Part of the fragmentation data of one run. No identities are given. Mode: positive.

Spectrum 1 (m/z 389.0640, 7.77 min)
# ProductMz I(rel)
195.037 999
116.969 262
371.055 187
389.065 58
134.979 34

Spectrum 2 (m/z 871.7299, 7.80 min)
# ProductMz I(rel)
813.677 999
184.073 180
871.731 128

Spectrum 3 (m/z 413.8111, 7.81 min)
# ProductMz I(rel)
413.811 999
162.946 230
404.306 197
404.807 185
264.271 151
265.272 69
222.024 54
321.209 43
294.012 42
404.831 37

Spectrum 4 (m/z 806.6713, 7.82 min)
# ProductMz I(rel)
748.612 999
184.074 196
665.583 33
747.487 31
586.589 25
389.307 23
777.107 20

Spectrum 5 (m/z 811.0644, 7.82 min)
# ProductMz I(rel)
751.573 999
627.579 554
184.073 404
626.583 185
750.563 138
752.568 116
787.656 66
628.599 59
808.015 41
786.632 39

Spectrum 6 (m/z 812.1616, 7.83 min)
# ProductMz I(rel)
184.073 999
809.644 857
810.644 782
787.663 722
788.665 533
776.585 247
812.160 246
750.574 189
777.593 177
751.569 150

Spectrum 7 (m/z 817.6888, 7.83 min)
# ProductMz I(rel)
817.687 999
759.566 425
184.073 201
185.077 56
186.078 55
813.679 43
758.561 32
799.646 20
799.684 14
795.668 13

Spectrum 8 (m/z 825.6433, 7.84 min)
# ProductMz I(rel)
825.655 999
184.074 175
814.679 70
813.675 44
766.544 40
815.682 34
777.589 26
185.075 14
652.599 14
776.593 14

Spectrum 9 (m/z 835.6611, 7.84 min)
# ProductMz I(rel)
835.658 999
776.587 230
652.597 121
832.981 7

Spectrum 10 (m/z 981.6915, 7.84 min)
# ProductMz I(rel)
787.663 999
981.689 211
184.074 143

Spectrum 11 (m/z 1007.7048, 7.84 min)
# ProductMz I(rel)
813.679 999
1007.704 208
184.074 129

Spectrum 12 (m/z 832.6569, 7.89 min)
# ProductMz I(rel)
774.631 999
832.656 973
184.073 142
803.115 33
630.615 32
773.507 31
612.602 30
649.513 26

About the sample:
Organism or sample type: Homo sapiens
Sample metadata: material: fasted plasma; method: positive mode QTOF; clinical group: bipolar disorder (type I)
Project: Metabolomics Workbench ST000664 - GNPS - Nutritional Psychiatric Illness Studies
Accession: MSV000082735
